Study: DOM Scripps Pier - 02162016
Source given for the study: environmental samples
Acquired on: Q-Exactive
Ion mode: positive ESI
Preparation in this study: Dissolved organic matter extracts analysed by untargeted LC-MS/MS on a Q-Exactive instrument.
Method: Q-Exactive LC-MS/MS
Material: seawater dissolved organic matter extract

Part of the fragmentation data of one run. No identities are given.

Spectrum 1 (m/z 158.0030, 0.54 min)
strong (>30%): 97.0077 106.9921 125.0026
medium (5-30%): 78.9973 130.0169

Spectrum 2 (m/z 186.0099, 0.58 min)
strong (>30%): 162.9941
medium (5-30%): 75.9357 84.9599 100.0245 100.9672 115.9543 116.9620 128.0194 132.9571 133.9646 144.9568 144.9832 145.0346 151.0058 162.9686 163.0453 171.9884 186.0100

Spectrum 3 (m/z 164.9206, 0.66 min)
strong (>30%): 164.9207
weak (<5%): 95.0490 101.0254 105.0338 119.0189 119.0494 123.0444 142.0350 147.0816 147.0921

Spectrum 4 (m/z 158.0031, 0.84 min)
strong (>30%): 97.0078 106.9922 125.0028
medium (5-30%): 78.9974 84.9599

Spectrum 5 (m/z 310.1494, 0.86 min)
strong (>30%): 98.0603 116.0709 130.0866 144.0657 146.0815 278.1239 292.1403
medium (5-30%): 84.0447 87.0443 95.0493 115.0392 128.0708 165.0551 242.1031 246.0971 260.1133 266.1508 274.1294

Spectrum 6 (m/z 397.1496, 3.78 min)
strong (>30%): 213.0911 227.1073 255.1016 259.0973 269.1167 273.1122 287.1283 315.1226 319.1217 333.0974 333.1353 343.1187 351.1065 351.1481 361.1299 365.1329 379.1048 379.1477

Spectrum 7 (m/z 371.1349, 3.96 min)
strong (>30%): 177.0910 189.0912 201.0912 203.1073 205.0855 215.1068 219.1005 229.0862 247.0961 261.1124 275.0921 289.1072 293.1032 307.1179 335.1129 335.1506 353.1212 371.1307

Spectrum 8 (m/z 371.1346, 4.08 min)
strong (>30%): 161.0962 173.0968 177.0912 189.0914 201.0911 203.1069 205.0856 215.1076 219.1013 243.1020 247.0957 261.1113 275.0917 289.1071 293.1032 307.1181 335.1128 353.1219

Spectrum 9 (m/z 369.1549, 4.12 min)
strong (>30%): 201.0908 215.1072 217.0859 218.0566 245.1167 259.0956 287.1280 305.1028 305.1388 315.1227 323.1140 333.0972 333.1344 337.1397 351.1121 351.1481 352.1076 369.1591

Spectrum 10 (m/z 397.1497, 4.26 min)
strong (>30%): 173.0961 199.1117 201.0913 213.0918 231.1015 245.1180 255.1022 273.1128 287.1278 301.1076 315.1229 319.1205 333.1340 343.1182 351.1472 361.1298 379.1425 397.1474

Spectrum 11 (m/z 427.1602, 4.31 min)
strong (>30%): 201.0909 215.1076 257.1174 285.1119 299.1276 303.1225 317.1385 327.1232 331.1180 345.1337 363.1044 363.1471 373.1281 391.1412 395.1456 409.1596 427.1567
medium (5-30%): 313.1067

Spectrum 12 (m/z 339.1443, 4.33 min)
strong (>30%): 173.0961 187.1120 189.0910 201.0908 215.1067 229.0859 229.1221 233.1165 247.0948 257.1174 275.0924 275.1281 293.1407 303.1236 307.1270 321.0976 321.1377 322.1287

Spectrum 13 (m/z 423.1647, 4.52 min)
strong (>30%): 281.1173 285.1130 299.1286 313.1439 341.1391 359.1106 359.1552 373.1385 387.1465 391.1512 405.1183 405.1612 423.1696
medium (5-30%): 239.1071 257.1165 327.1235 331.1202 377.1657

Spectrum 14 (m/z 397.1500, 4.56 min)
strong (>30%): 213.0917 227.1067 231.1024 245.1171 255.1013 259.0959 273.1123 287.1278 301.1074 315.1226 319.1192 333.1339 343.1181 351.1461 361.1289 365.1328 379.1394 397.1469

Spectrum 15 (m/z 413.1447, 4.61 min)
strong (>30%): 215.1071 229.0856 243.1015 245.1169 257.1167 271.0972 285.1120 289.1071 303.1223 317.1027 331.1180 335.1129 349.1293 367.1386 377.1187 377.1656 395.1286 413.1403

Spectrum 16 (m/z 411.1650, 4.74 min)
strong (>30%): 215.1076 269.1172 273.1124 287.1274 301.1073 301.1428 311.1272 315.1229 329.1389 333.1363 347.1130 347.1524 357.1336 365.1635 375.1460 393.1173 393.1613 411.1688

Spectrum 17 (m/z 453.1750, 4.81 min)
strong (>30%): 109.0650 173.0956 209.0983 227.1078 311.1275 325.1435 329.1388 339.1229 343.1559 357.1344 371.1534 375.1520 389.1668 403.1511 417.1557 421.1577 435.1751 447.3470

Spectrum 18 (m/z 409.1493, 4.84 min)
strong (>30%): 285.1121 299.1276 327.1227 345.1346 363.1460 373.1273 377.1295 391.1391 409.1467
medium (5-30%): 175.0756 229.1220 239.1072 241.1218 243.1015 257.1161 267.1014 317.1397 331.1184

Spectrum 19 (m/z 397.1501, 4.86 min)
strong (>30%): 173.0962 215.1074 227.1074 231.1015 255.1015 259.0960 273.1123 287.1278 301.1073 315.1223 315.1588 319.1181 333.1337 351.1441 361.1286 365.1302 379.1373 397.1467

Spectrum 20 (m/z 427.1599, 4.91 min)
strong (>30%): 215.1071 241.1241 257.1179 285.1118 299.1278 303.1221 313.1064 317.1385 327.1235 331.1177 345.1339 349.1302 363.1458 373.1259 377.1248 391.1360 409.1501 427.1557

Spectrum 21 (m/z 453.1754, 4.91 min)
strong (>30%): 114.0916 209.1648 311.1281 322.2483 357.1344 371.1499 389.1633 407.1789 417.1550 435.1711 453.1800
medium (5-30%): 241.1231 283.1331 297.1121 325.1434 343.1178 343.1520 447.3474

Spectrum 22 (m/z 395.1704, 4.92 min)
strong (>30%): 211.1119 215.1067 227.1069 253.1232 257.1181 271.1329 285.1128 285.1485 313.1431 317.1388 331.1187 331.1544 349.1270 359.1501 363.1562 377.1242 377.1615 395.1737

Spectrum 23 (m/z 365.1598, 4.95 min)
strong (>30%): 171.1169 227.1072 241.1217 255.1381 273.1171 273.1492 283.1327 287.1292 291.1324 301.1091 301.1435 319.1191 319.1555 329.1388 333.1437 347.1143 347.1519 365.1641

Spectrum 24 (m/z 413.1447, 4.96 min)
strong (>30%): 109.0650 201.0912 257.1176 271.0992 289.1073 303.1228 313.1436 317.1084 317.1389 331.1174 331.1536 335.1128 349.1289 359.1501 377.1198 377.1638 395.1259 413.1392

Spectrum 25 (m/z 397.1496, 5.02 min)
strong (>30%): 231.1015 245.1172 255.1020 259.0965 273.1126 287.1277 301.1073 315.1224 315.1588 319.1181 333.1335 351.1448 361.1285 361.1659 365.1301 379.1348 379.1772 397.1442

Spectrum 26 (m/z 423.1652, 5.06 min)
strong (>30%): 253.1228 299.1273 313.1432 341.1389 345.1352 359.1497 377.1623 387.1431 391.1499 405.1553 423.1708
medium (5-30%): 157.1014 183.1168 229.1226 257.1169 271.1329 285.1126 327.1232

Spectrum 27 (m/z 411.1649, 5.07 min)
strong (>30%): 83.0494 201.0916 209.9738 215.1070 227.1069 241.1225 255.1024 259.0963 269.1170 273.1120 287.1279 301.1430 315.1223 329.1380 333.1335 347.1497 375.1442 393.1565

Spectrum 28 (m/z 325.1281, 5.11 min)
strong (>30%): 159.0807 173.0961 187.1117 191.1064 201.0911 215.1069 217.1228 219.1012 233.1163 247.0957 261.1124 261.1482 279.1215 289.1071 289.1426 307.1179 307.1540 325.1266

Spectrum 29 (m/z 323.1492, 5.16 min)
strong (>30%): 199.1123 203.1067 217.1228 231.1008 231.1376 245.1169 259.1331 277.1439 287.1278 291.1328 305.1394 323.1518
medium (5-30%): 157.1016 161.0966 171.1171 189.0910 241.1222 305.1038

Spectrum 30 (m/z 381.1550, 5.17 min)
strong (>30%): 215.1071 229.1224 257.1179 271.1332 285.1122 289.1438 299.1001 299.1281 303.1246 317.1389 331.1273 335.1497 345.1338 349.1398 363.1457 381.1574
medium (5-30%): 173.0963 243.1379

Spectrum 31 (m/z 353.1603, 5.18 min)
strong (>30%): 173.0962 187.1120 201.0912 215.1072 229.1229 243.1018 243.1382 247.1331 271.1328 275.1280 289.1083 289.1431 307.1176 307.1545 317.1386 335.1119 335.1503 353.1623

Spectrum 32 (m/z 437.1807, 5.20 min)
strong (>30%): 95.0494 227.1074 241.1227 267.1374 285.1125 295.1328 299.1281 313.1436 327.1598 355.1549 359.1523 373.1239 373.1725 391.1319 401.1630 405.1664 419.1349 419.1807

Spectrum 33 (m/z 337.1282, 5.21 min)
strong (>30%): 145.1013 157.1015 159.1170 199.1121 203.1070 217.1222 231.1009 245.1159 259.0973 259.1332 273.1130 273.1487 291.1233 291.1589 301.1435 305.1106 319.1187 319.1556

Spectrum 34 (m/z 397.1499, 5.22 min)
strong (>30%): 173.0962 213.0916 229.1226 231.1018 245.1168 255.1017 273.1121 287.1276 301.1071 305.1386 315.1224 315.1587 319.1187 333.1339 361.1283 361.1662 379.1343 379.1844

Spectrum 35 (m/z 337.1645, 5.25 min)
strong (>30%): 171.1170 185.0964 187.1121 199.1121 203.1065 217.1224 231.1017 231.1375 245.1150 259.1331 273.1133 273.1488 291.1232 301.1432 305.1483 319.1183 319.1551 337.1671

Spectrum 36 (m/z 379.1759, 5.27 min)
strong (>30%): 213.0916 227.1066 241.1223 255.1013 255.1379 269.1171 269.1534 287.1286 297.1485 315.1232 315.1592 333.1335 343.1179 343.1546 347.1207 361.1289 361.1671 379.1782

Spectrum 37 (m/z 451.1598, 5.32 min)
strong (>30%): 387.1422 433.1504 451.1534
medium (5-30%): 83.0493 109.0651 253.1242 281.1176 341.1408 341.1744 355.1572 359.1514 369.1317 369.1724 373.1275 415.1377 415.1852 419.1314 433.2034

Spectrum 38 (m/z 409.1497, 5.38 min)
strong (>30%): 257.1175 285.1126 299.1279 317.1393 327.1227 327.1593 331.1188 345.1344 345.1708 363.1444 373.1284 373.1660 391.1323 391.1771 409.1438
medium (5-30%): 199.1124 243.1015 377.1256

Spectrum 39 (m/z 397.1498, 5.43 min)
strong (>30%): 227.1077 229.1221 245.1176 273.1125 273.1482 287.1279 291.1229 301.1069 315.1224 315.1591 319.1179 333.1330 333.1704 351.1444 361.1281 361.1653 379.1340 379.1765

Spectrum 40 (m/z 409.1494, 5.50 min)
strong (>30%): 285.1122 327.1593 345.1339 345.1706 391.1313 391.1840 409.1435
medium (5-30%): 173.0961 239.1076 257.1177 271.1330 299.1275 317.1388 331.1177 331.1554 363.1411 373.1237 373.1687

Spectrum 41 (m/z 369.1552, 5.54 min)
strong (>30%): 157.1013 161.0964 185.0963 203.1066 217.1227 227.1073 231.1022 245.1173 259.1324 263.1284 273.1122 287.1277 291.1223 305.1376 323.1490 333.1331 351.1445 369.1581

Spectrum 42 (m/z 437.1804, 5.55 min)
strong (>30%): 107.0856 173.0962 215.1078 239.1079 267.1390 281.1168 299.1268 313.1433 327.1225 327.1597 341.1393 355.1542 359.1490 373.1670 391.1799 401.1600 405.1617 419.1756

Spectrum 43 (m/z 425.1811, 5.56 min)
strong (>30%): 109.0651 215.1070 227.1075 241.1229 255.1019 269.1176 283.1328 287.1277 301.1433 315.1592 329.1389 343.1546 347.1113 347.1497 361.1253 361.1696 389.1620 407.1758

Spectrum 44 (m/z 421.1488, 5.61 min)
strong (>30%): 421.1457
medium (5-30%): 311.1631 339.1585 357.1325 357.1693 375.1424 385.1667 403.1288 403.1835
weak (<5%): 109.0650 227.1072 241.1234 269.1178 281.1498 283.1319 311.1266 329.1443 343.1180

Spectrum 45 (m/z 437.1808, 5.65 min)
strong (>30%): 109.0651 135.0804 173.0960 203.1069 215.1065 253.1238 295.1322 299.1274 309.1487 313.1435 327.1599 341.1394 355.1544 359.1502 373.1683 401.1600 419.1300 419.1754

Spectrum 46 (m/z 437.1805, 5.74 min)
strong (>30%): 95.0494 109.0648 229.1219 253.1230 267.1379 285.1482 295.1324 299.1283 313.1432 327.1596 331.1542 341.1389 355.1545 359.1510 373.1669 391.1787 401.1593 419.1725

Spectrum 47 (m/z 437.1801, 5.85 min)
strong (>30%): 107.0858 109.0649 123.0807 145.1014 173.0960 253.1239 295.1323 299.1272 313.1429 327.1591 341.1386 355.1544 359.1494 373.1676 377.1631 401.1582 405.1600 419.1707

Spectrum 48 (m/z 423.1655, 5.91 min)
strong (>30%): 299.1289 345.1355 359.1514 387.1865 405.1491 423.1624
medium (5-30%): 253.1233 271.1342 313.1445 317.1395 327.1272 327.1609 331.1564 341.1399 341.1769 359.1883 377.1585 387.1448

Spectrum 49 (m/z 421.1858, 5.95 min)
strong (>30%): 269.1181 297.1486 311.1644 325.1147 339.1598 343.1239 357.1726 375.1415 375.1854 385.1718 403.1417 403.1874 421.1894
medium (5-30%): 109.0646 199.1130 241.1233 283.1329 361.1668

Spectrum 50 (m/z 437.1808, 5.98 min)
strong (>30%): 107.0857 109.0651 123.0805 147.0809 173.0959 295.1322 299.1279 313.1432 327.1231 327.1597 331.1541 341.1394 355.1547 359.1499 373.1663 391.1801 401.1572 419.1686

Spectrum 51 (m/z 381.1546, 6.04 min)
strong (>30%): 303.1226 317.1386 335.1490 345.1706 363.1437 363.1821 381.1523
medium (5-30%): 215.1067 229.1224 257.1178 271.1329 275.1277 285.1122 289.1433 299.1273 317.1754 345.1330 349.1280

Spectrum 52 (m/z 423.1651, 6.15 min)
strong (>30%): 109.0649 225.1277 239.1074 271.1329 285.1483 299.1275 313.1428 327.1227 331.1542 341.1756 345.1339 359.1492 359.1882 377.1573 387.1359 387.1838 405.1464 405.2030

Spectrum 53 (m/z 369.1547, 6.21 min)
strong (>30%): 157.1013 173.0963 189.0909 203.1061 217.1228 227.1071 231.1017 245.1171 259.1328 263.1277 273.1121 287.1276 291.1222 305.1378 319.1173 323.1488 333.1327 351.1442

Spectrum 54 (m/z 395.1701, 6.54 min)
strong (>30%): 215.1077 257.1174 271.1328 285.1483 299.1272 313.1430 317.1383 331.1538 335.1493 359.1491 377.1597 395.1679
medium (5-30%): 107.0856 171.1166 229.1219 243.1374 253.1234 349.1653

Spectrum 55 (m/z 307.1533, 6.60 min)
strong (>30%): 243.1380 261.1483 289.1431 307.1524
medium (5-30%): 109.1013 119.0856 145.1012 159.1170 173.0962 173.1329 187.1118 201.0912 201.1275 215.1070 229.1224 247.1326 271.1693 289.1792

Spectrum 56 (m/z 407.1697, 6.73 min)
strong (>30%): 389.1538 407.1678
medium (5-30%): 109.0649 119.0859 241.1219 255.1382 283.1328 297.1481 301.1433 325.1767 329.1382 343.1540 343.1914 347.1495 361.1655 371.1455 371.1886 389.2041

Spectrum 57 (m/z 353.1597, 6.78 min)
strong (>30%): 275.1275 289.1433 307.1537 335.1489 353.1578
medium (5-30%): 121.0649 159.1170 187.1120 215.1073 229.1226 233.1168 243.1385 247.1328 257.1171 271.1325 293.1391 317.1376 317.1752

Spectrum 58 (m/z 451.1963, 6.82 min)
strong (>30%): 451.2006
medium (5-30%): 83.0492 95.0856 107.0856 109.0650 119.0858 123.0804 133.1013 145.1017 161.0961 211.1129 295.1317 355.1539 373.1671 387.1804 415.1708 433.1789 447.3491

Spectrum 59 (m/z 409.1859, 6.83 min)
strong (>30%): 109.0648 121.0650 157.1013 173.0966 189.0910 197.1330 267.1381 271.1331 285.1486 303.1588 313.1432 327.1588 331.1544 345.1706 359.1497 363.1812 373.1649 391.1761

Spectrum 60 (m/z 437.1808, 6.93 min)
strong (>30%): 211.1122 313.1431 341.1761 373.2052 387.2649 401.1527 405.2744 437.1779
medium (5-30%): 95.0491 121.1014 123.0805 229.1232 299.1273 323.1648 373.1633 391.1747 419.1620 419.2090

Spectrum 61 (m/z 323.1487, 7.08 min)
strong (>30%): 203.1071 217.1225 231.1380 245.1174 259.1329 259.1691 277.1432 287.1636 291.1227 305.1377 305.1742 323.1472
medium (5-30%): 157.1015 159.1169 217.0868 219.1385 231.1020 263.1282

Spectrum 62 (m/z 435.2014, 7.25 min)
strong (>30%): 95.0494 95.0858 105.0701 107.0855 109.0651 135.0808 149.0962 159.1172 173.0963 225.1276 255.1402 311.1645 339.1591 353.1748 357.1698 371.1844 399.1792 417.1903

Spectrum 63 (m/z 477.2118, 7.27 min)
strong (>30%): 81.0702 93.0701 95.0493 95.0855 105.0701 107.0858 109.0650 119.0857 133.1014 147.0805 149.0966 157.1014 159.0808 161.0968 175.1116 215.1077 447.3492 477.2186

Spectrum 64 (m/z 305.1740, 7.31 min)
strong (>30%): 109.0650 151.0757 157.1015 159.1172 171.1172 173.0966 227.1069 245.1167 245.1540 259.1332 259.1693 269.1536 287.1278 287.1640
medium (5-30%): 185.0966 199.1120 227.1432 231.1377

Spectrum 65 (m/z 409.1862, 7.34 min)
strong (>30%): 109.0650 133.1016 173.0965 189.0915 215.1075 257.1543 271.1332 285.1487 299.1643 313.1434 327.1589 331.1540 345.1704 363.1811 373.1643 374.1962 391.1724 409.1905

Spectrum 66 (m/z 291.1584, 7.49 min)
strong (>30%): 291.1571
medium (5-30%): 105.0701 145.1014 157.1015 171.1171 185.0962 185.1326 203.1071 213.1272 217.1231 227.1430 231.1018 231.1380 245.1168 245.1538 273.1123 273.1485 273.1845

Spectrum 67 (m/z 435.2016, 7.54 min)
strong (>30%): 107.0856 133.1015 417.1871 435.2081
medium (5-30%): 81.0702 93.0699 95.0857 105.0701 109.0652 119.0857 123.0805 145.1016 159.1171 171.1172 311.1640 339.1577 357.1713 399.1763

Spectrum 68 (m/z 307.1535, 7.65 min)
strong (>30%): 307.1521
medium (5-30%): 95.0856 145.1015 159.1172 173.0963 173.1329 187.1121 201.1275 215.1065 229.1227 243.1378 247.1331 261.1486 261.1855 271.1688 275.1279 289.1432 289.1793

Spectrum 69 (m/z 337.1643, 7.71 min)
strong (>30%): 151.0757 217.1227 231.1383 235.1332 245.1540 259.1327 273.1489 291.1590 301.1432 301.1794 319.1540 319.1903 337.1629
medium (5-30%): 145.1016 171.1174 189.1281 213.1280 305.1379

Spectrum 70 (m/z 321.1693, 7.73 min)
strong (>30%): 321.1681
medium (5-30%): 145.1014 159.1172 173.0960 201.1274 215.1072 215.1433 217.0500 229.1227 243.1384 257.1538 261.1487 275.1644 285.1483 289.1071 303.1587 303.1945 304.1615

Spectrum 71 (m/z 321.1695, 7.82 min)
strong (>30%): 321.1676
medium (5-30%): 107.0858 119.0858 145.1016 157.1014 159.1171 161.0965 187.1120 197.1325 201.1273 215.1434 243.1384 257.1532 261.1489 275.1637 285.1478 303.1585 303.1947

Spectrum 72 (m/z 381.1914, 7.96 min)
strong (>30%): 93.0701 95.0859 107.0858 119.0856 121.1016 157.1014 159.1174 173.0962 185.0960 257.1543 271.1330 285.1483 303.1586 317.1761 331.1542 345.1698 363.1804 381.1943

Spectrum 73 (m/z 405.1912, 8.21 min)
strong (>30%): 405.1876
medium (5-30%): 83.0493 93.0701 95.0495 107.0856 119.0857 121.1016 133.1011 145.1015 157.1015 173.0966 239.1439 281.1542 341.1750 359.1855 369.1678 387.1743 387.2247

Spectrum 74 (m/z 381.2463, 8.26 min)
strong (>30%): 381.2470
medium (5-30%): 81.0703 83.0495 93.0701 95.0856 105.0700 107.0857 109.0647 111.0442 119.0860 121.0649 121.1013 133.1013 147.0806 177.1277 221.0587 235.0740 285.1490
